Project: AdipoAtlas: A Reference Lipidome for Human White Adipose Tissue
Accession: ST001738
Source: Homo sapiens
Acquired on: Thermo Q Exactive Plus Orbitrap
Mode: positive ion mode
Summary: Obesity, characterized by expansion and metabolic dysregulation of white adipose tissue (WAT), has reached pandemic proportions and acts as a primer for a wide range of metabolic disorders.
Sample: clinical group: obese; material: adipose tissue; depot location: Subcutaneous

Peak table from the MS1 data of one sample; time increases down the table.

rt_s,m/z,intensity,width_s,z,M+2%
1253,114.092,1.8e6,117,-,-
1253,630.618,1.6e6,9,1,-
1253,648.629,4.9e6,10,1,-
1253,146.980,3.1e6,3,-,-
1256,141.000,4.9e6,3,-,-
1256,214.095,1.4e6,16,-,-
1257,803.690,2.2e6,16,-,-
1257,650.635,5.4e5,9,1,-
1257,892.657,5.2e5,14,-,-
1258,125.986,1.3e6,19,-,-
1258,105.954,6.1e5,186,-,-
1259,141.000,5.4e6,4,-,-
1259,146.980,3.3e6,6,-,-
1259,911.731,5.6e5,25,-,-
1260,823.666,4.2e6,15,1,13
1260,177.055,2.9e6,9,-,-
1260,214.084,1.7e6,10,-,-
1260,164.013,1.2e6,97,-,-
1260,891.653,1.0e6,15,-,-
1260,540.293,6.6e5,15,1,-
1262,160.023,8.4e5,10,-,-
1262,223.096,1.6e6,48,-,-
1263,177.055,2.9e6,2,-,-
1263,878.699,5.1e5,17,-,-
1263,214.085,1.5e6,8,-,-
1264,145.017,8.2e5,44,-,-
1266,644.595,3.9e6,10,1,10
1266,622.613,2.5e6,10,1,-
1266,660.569,5.8e5,10,1,-
1269,604.603,8.8e5,10,-,-
1270,141.000,5.5e6,7,-,-
1270,160.023,8.2e5,4,-,-
1271,648.629,3.6e6,10,1,12
1271,686.584,1.1e6,9,1,-
1271,146.980,3.5e6,7,-,-
1271,177.055,3.0e6,12,-,-
1271,630.618,1.3e6,9,1,11
1272,214.095,1.4e6,9,-,-
1273,214.084,1.8e6,9,-,-
1274,145.017,8.5e5,26,-,-
1275,217.089,1.3e6,71,1,-
1275,160.023,8.1e5,7,-,-
1275,159.030,1.2e6,29,-,-
1276,146.980,3.3e6,7,-,-
1277,620.634,2.3e6,10,1,9
1277,642.616,1.3e6,9,1,-
1277,841.715,7.6e5,18,-,-
1280,146.980,3.2e6,2,-,-
1281,102.128,6.2e5,196,-,-
1281,214.096,1.6e6,4,-,-
1282,177.055,3.2e6,9,-,-
1282,834.679,1.2e6,11,1,-
1282,141.000,5.4e6,5,-,-
1282,214.084,1.9e6,12,-,-
1284,125.986,1.2e6,67,-,-
1285,214.095,1.6e6,14,-,-
1285,146.980,3.2e6,5,-,-
1286,121.123,1.3e6,46,-,-
1286,186.044,1.1e6,136,-,-
1286,101.079,7.9e5,492,-,-
1287,905.669,2.2e6,13,1,16
1287,199.189,1.9e6,214,-,-
1287,184.073,7.3e5,15,-,-
1287,853.655,7.2e5,10,1,13
1291,214.095,1.5e6,6,-,-
1291,103.956,1.1e6,31,-,-
1291,869.720,8.7e5,29,1,-
1291,843.704,5.3e5,13,1,-
1293,214.084,2.0e6,9,-,-
1294,118.065,1.9e6,11,-,-
1294,164.013,9.5e5,3,-,-
1296,214.084,1.9e6,14,-,-
1296,636.629,1.0e6,10,-,-
1297,214.095,1.4e6,18,-,-
1297,164.013,9.8e5,2,-,-
1297,658.611,2.3e6,9,1,10
1297,637.632,5.0e5,10,-,-
1298,146.980,3.2e6,4,-,-
1299,895.736,1.3e6,30,1,-
1301,141.000,5.2e6,2,-,-
1301,163.028,5.2e5,213,-,-
1302,146.980,3.2e6,4,-,-
1302,215.089,1.6e6,13,-,-
1302,160.023,8.6e5,27,-,-
1303,164.013,1.1e6,100,-,-
1303,166.011,5.6e5,75,-,-
1306,634.649,3.8e6,10,1,12
1306,656.631,2.6e6,9,1,10
1306,647.558,6.1e5,12,1,-
1307,141.000,5.6e6,9,-,-
1307,146.980,2.9e6,6,-,-
1307,215.089,1.6e6,7,-,-
1309,145.017,8.6e5,57,-,-
1309,226.951,3.2e6,75,-,-
1310,160.023,8.4e5,11,-,-
1310,121.123,1.2e6,21,-,-
1311,146.980,3.3e6,7,-,-
1311,214.084,1.8e6,7,-,-
1314,214.095,1.3e6,3,-,-
1314,159.030,1.2e6,25,-,-
1315,220.935,7.5e5,115,-,-
1315,105.954,5.0e5,82,-,-
1316,214.085,1.9e6,17,-,-
1318,214.095,1.5e6,19,1,-
1319,118.065,1.9e6,101,-,-
1319,829.715,7.3e5,27,-,-
1319,146.980,2.9e6,9,-,-
1322,672.626,4.6e6,10,1,12
1322,805.706,4.0e6,9,1,22
1322,650.644,2.5e6,9,1,9
1322,403.357,9.5e5,10,1,-
1322,632.634,9.1e5,9,-,-
1322,827.688,6.4e5,10,-,-
1323,688.600,6.4e5,10,-,-
1324,114.092,1.9e6,40,-,-
1324,721.577,1.4e6,10,1,14
1324,205.075,7.4e5,208,-,-
1324,699.595,1.4e6,9,1,14
1327,146.980,2.8e6,3,-,-
1327,121.123,1.3e6,3,-,-
1328,288.922,1.1e6,173,-,-
1329,214.095,1.3e6,12,-,-
1329,214.085,1.7e6,7,-,-
1330,214.084,1.8e6,13,-,-
1331,223.096,1.7e6,51,-,-
1332,146.980,2.8e6,4,-,-
1336,149.023,3.1e6,171,-,-
1336,212.074,2.5e6,158,-,-
1336,898.755,1.4e6,15,-,-
1336,892.796,8.1e5,15,1,19
1336,913.725,5.6e5,11,1,-
1336,141.000,5.8e6,2,-,-
1337,164.921,5.1e5,95,-,-
1338,897.751,2.1e6,14,-,-
1338,871.736,1.2e6,11,1,-
1338,923.767,9.0e5,15,1,-
1340,141.000,5.6e6,9,-,-
1340,177.055,3.6e6,48,-,-
1340,976.778,7.2e5,8,1,-
1342,214.085,1.7e6,12,-,-
1343,102.092,3.6e6,9,-,-
1343,178.058,5.2e5,227,-,-
1344,664.660,4.2e6,8,1,12
1344,738.660,1.4e6,10,1,12
1344,646.649,1.4e6,8,1,-
1344,702.616,9.1e5,9,1,-
1344,743.616,1.2e6,11,-,-
1345,214.095,1.8e6,12,-,-
1346,177.055,3.5e6,8,-,-
1346,125.986,9.9e5,38,-,-
1346,717.600,5.1e5,9,-,-
1347,744.619,6.2e5,11,-,-
1347,712.645,6.0e5,9,-,-
1347,146.980,2.5e6,61,-,-
1349,171.149,8.2e5,654,-,-
1350,141.000,5.3e6,5,-,-
1350,765.679,8.3e5,13,1,-
1350,791.695,6.7e5,12,-,-
1350,769.631,1.6e6,12,-,-
1351,103.956,8.5e5,64,-,-
1352,223.096,1.7e6,12,-,-
1352,764.676,1.6e6,14,-,-
1352,790.692,1.4e6,12,-,-
1352,770.635,9.2e5,11,-,-
1352,811.621,6.3e5,10,1,14
1352,102.092,3.1e6,20,-,-
1352,795.647,1.5e6,17,1,-
1352,785.605,6.6e5,9,-,-
1353,170.066,6.6e5,206,-,-
1354,177.055,3.4e6,8,-,-
1355,214.084,1.9e6,11,-,-
1356,805.706,2.7e6,8,1,19
1356,827.688,7.5e5,8,1,18
1356,403.357,6.1e5,11,1,-
1358,141.000,5.5e6,7,-,-
1359,284.295,6.3e5,204,-,-
1360,114.092,1.8e6,88,-,-
1360,223.096,1.8e6,7,1,-
1360,189.097,6.6e5,186,-,-
1360,837.636,6.5e5,13,1,26
1360,577.480,5.3e5,79,-,-
1361,821.662,1.8e6,13,1,21
1361,816.707,1.6e6,15,1,15
1362,220.935,7.1e5,68,-,-
1364,159.030,1.4e6,47,-,-
1364,160.023,9.4e5,51,1,-
1365,223.096,1.7e6,3,-,-
1365,847.678,1.2e6,11,-,-
1365,842.723,1.1e6,12,1,-
1366,177.055,3.5e6,5,-,-
1366,252.046,6.3e5,34,-,-
1367,236.072,2.5e6,66,1,-
1367,214.095,1.6e6,9,-,-
1367,848.682,6.2e5,13,-,-
1367,863.652,5.0e5,10,-,-
1368,214.084,1.9e6,13,-,-
1368,223.096,1.7e6,4,-,-
1369,145.017,7.3e5,88,-,-
1370,591.496,8.9e5,85,1,-
1370,900.770,6.6e5,9,-,-
1370,925.783,6.5e5,11,1,24
1370,102.128,6.2e5,89,-,-
1371,216.923,1.1e6,118,-,-
1372,430.914,8.3e5,118,-,-
1372,226.951,4.4e6,75,-,-
1372,177.055,3.4e6,5,-,-
1372,899.767,1.2e6,9,-,-
1372,900.713,5.5e5,17,-,-
1373,102.092,2.4e6,20,-,-
1374,121.123,1.5e6,53,-,-
1374,899.710,9.4e5,15,-,-
1374,158.964,1.1e6,128,-,-
1374,158.154,1.1e6,364,1,-
1374,362.926,9.5e5,116,-,-
1374,677.551,8.2e5,7,1,8
1374,672.596,6.9e5,8,1,-
1375,223.096,1.8e6,19,-,-
1376,214.085,1.8e6,9,-,-
1377,873.694,1.3e6,18,1,-
1377,889.668,5.1e5,18,1,17
1378,233.112,5.3e5,257,-,-
1379,177.055,3.5e6,7,-,-
1379,1055.297,1.1e6,24,2,-
1379,868.739,9.1e5,29,1,-
1380,149.023,3.3e6,34,-,-
1380,141.000,5.8e6,9,-,-
1380,1057.295,6.6e5,18,-,-
1380,1054.297,5.0e5,21,-,-
1381,160.023,9.1e5,15,-,-
1382,498.901,5.4e5,106,-,-
1382,214.084,2.2e6,15,-,-
1383,797.662,4.8e6,14,1,17
1383,771.647,3.8e6,8,1,16
1383,813.636,1.3e6,14,1,14
1383,745.631,1.1e6,8,-,-
1383,1056.296,1.1e6,24,2,-
1383,787.621,1.0e6,9,1,17
1383,1054.797,8.2e5,20,-,-
1384,121.123,1.6e6,6,-,-
1385,141.000,5.8e6,5,-,-
1385,102.128,7.0e5,12,-,-
1385,215.089,1.9e6,75,-,-
1386,177.055,3.3e6,9,-,-
1386,740.676,1.9e6,8,1,14
1387,824.681,3.7e6,11,-,-
1387,839.652,1.6e6,11,1,-
1387,125.986,7.9e5,53,-,-
1389,149.023,3.1e6,32,-,-
1389,214.084,1.8e6,9,-,-
1389,223.096,1.6e6,2,-,-
1390,177.055,3.5e6,7,-,-
1390,825.685,1.1e6,10,1,-
1391,159.030,1.4e6,12,-,-
1393,223.096,1.7e6,4,-,-
1393,170.066,5.4e5,56,-,-
1393,102.092,3.7e6,6,1,-
1394,866.671,8.1e5,13,1,-
1394,849.694,5.0e6,14,-,-
1394,279.159,1.1e6,300,-,-
1394,851.700,8.2e5,13,-,-
1395,160.023,9.4e5,15,-,-
1396,845.742,4.7e6,16,1,-
1396,850.697,3.0e6,15,-,-
1396,865.668,1.2e6,15,-,-
1398,894.754,1.1e6,16,-,-
1398,199.189,1.8e6,82,1,-
1400,121.123,2.0e6,21,-,-
1400,214.095,1.8e6,28,-,-
1401,223.096,1.8e6,48,-,-
1401,875.709,5.5e6,17,1,16
1401,897.773,4.0e6,24,-,-
1401,901.725,3.3e6,19,1,21
1401,891.683,1.2e6,19,1,21
1401,806.723,1.1e6,11,1,17
1401,917.699,9.8e5,16,1,-
1401,780.707,8.7e5,8,1,16
1401,895.757,7.2e5,24,-,-
1401,868.738,5.3e5,8,1,-
1401,811.678,5.2e5,12,-,-
1402,159.030,1.3e6,4,-,-
1403,177.055,3.4e6,12,-,-
1403,160.023,9.3e5,5,-,-
1404,833.741,6.7e5,11,1,-
1405,141.000,5.7e6,4,-,-
1406,920.769,1.4e6,8,1,-
1406,925.725,9.4e5,9,1,-
1406,837.694,7.0e5,8,1,25
1406,946.785,6.9e5,9,-,-
1406,832.738,1.2e6,9,-,-
1407,226.951,3.8e6,31,-,-
1408,863.709,6.3e5,10,1,19
1410,121.123,1.6e6,6,-,-
1410,705.582,7.3e5,7,-,-
1410,859.757,6.5e5,13,-,-
1411,159.011,3.1e6,211,-,-
1411,212.074,2.6e6,44,-,-
1411,159.030,1.3e6,20,-,-
1413,927.740,1.9e6,8,1,23
1413,700.627,1.9e6,7,1,-
1413,841.668,1.7e6,8,1,22
1413,858.754,1.0e6,13,-,-
1414,799.678,3.3e6,8,1,-
1414,948.801,1.1e6,7,1,22
1414,815.652,6.9e5,8,-,-
1415,177.055,3.0e6,4,-,-
1415,924.791,1.4e6,7,-,-
1415,801.685,5.8e5,8,1,-
1415,103.956,5.1e5,13,-,-
1416,214.084,2.2e6,17,-,-
1417,867.683,1.3e6,14,-,-
1418,215.089,2.2e6,44,-,-
1418,214.095,2.0e6,22,1,-
1419,768.707,4.2e6,9,1,16
1419,868.687,7.0e5,16,1,-
1422,141.000,5.6e6,4,-,-
1423,121.123,1.9e6,23,-,-
1423,853.716,1.3e6,14,-,-
1423,903.740,5.4e6,14,1,-
1424,919.715,1.0e6,13,-,-
1425,118.065,1.8e6,13,-,-
1426,212.074,2.6e6,18,-,-
1426,160.023,8.9e5,24,-,-
1427,920.718,6.1e5,16,-,-
1427,214.085,2.0e6,11,-,-
1427,114.092,1.6e6,5,-,-
1429,922.785,4.2e6,8,-,-
1429,159.011,3.2e6,14,-,-
1429,893.699,2.3e6,12,1,19
1429,948.801,1.3e6,8,1,-
1429,836.760,7.1e5,11,-,-
1430,118.065,1.6e6,5,-,-
1431,923.788,2.7e6,8,-,-
1433,214.084,2.2e6,9,-,-
1433,159.030,1.3e6,5,-,-
1433,808.738,2.7e6,8,1,21
1433,927.740,1.4e6,8,1,-
1434,834.754,4.5e6,12,1,-
1434,886.785,2.0e6,12,1,20
1434,839.709,1.3e6,11,1,19
1434,813.694,8.2e5,7,1,34
1434,177.055,3.0e6,9,-,-
1434,212.074,2.4e6,10,-,-
1435,149.023,2.9e6,20,-,-
1435,160.023,9.2e5,10,-,-
1435,146.980,1.6e6,21,-,-
1436,865.725,2.3e6,8,1,17
1436,891.740,9.4e5,10,1,22
1436,782.722,6.4e5,10,1,20
1436,881.699,6.0e5,8,1,20
1436,144.982,3.0e6,2,-,-
1437,141.000,5.7e6,8,-,-
1437,214.095,1.7e6,9,1,-
1437,216.923,8.1e5,17,-,-
1438,226.951,3.3e6,9,-,-
1438,118.065,1.7e6,13,-,-
1438,177.055,2.9e6,4,-,-
1438,950.816,2.1e6,12,1,25
1438,146.980,1.5e6,9,1,-
1438,955.772,1.0e6,8,1,22
1439,159.011,3.1e6,7,-,-
1439,171.138,5.5e5,30,1,-
1439,149.023,2.7e6,13,-,-
1440,929.756,5.1e6,7,1,22
1440,177.055,3.0e6,7,-,-
1440,102.092,3.0e6,31,-,-
1440,114.092,1.7e6,17,-,-
1440,945.730,1.3e6,6,1,-
1440,214.095,1.4e6,8,-,-
1440,1091.306,5.4e5,10,-,-
1441,214.085,1.9e6,14,-,-
1441,121.123,1.9e6,11,-,-
1441,1092.306,1.5e6,12,2,-
1442,102.754,6.1e5,8,-,-
1442,1094.804,5.4e5,11,-,-
1443,214.085,1.5e6,5,-,-
1443,869.699,1.5e6,9,1,-
1444,214.084,2.4e6,5,-,-
1444,1091.806,9.8e5,16,-,-
1444,921.710,6.0e5,6,1,-
1446,100.087,1.3e6,4,-,-
1447,549.487,1.2e6,8,1,-
1447,100.198,8.6e5,10,-,-
1447,874.829,5.6e5,4,-,-
1448,100.199,2.0e6,5,-,-
1448,848.812,7.3e5,7,1,-
1448,929.835,6.6e5,11,-,-
1448,875.833,5.9e5,5,-,-
1448,103.112,5.4e5,114,-,-
1449,905.756,4.9e6,11,1,25
1449,100.088,3.8e6,7,-,-
1449,827.709,3.3e6,10,1,20
1449,575.503,9.2e5,9,1,-
1449,523.472,8.3e5,11,1,-
1449,921.731,8.2e5,11,1,17
1449,577.519,8.1e5,4,1,-
1449,843.682,7.2e5,6,1,-
1449,100.311,7.0e5,9,-,-
1449,601.519,6.0e5,4,-,-
1450,874.829,9.2e5,4,-,-
1451,214.084,1.7e6,8,-,-
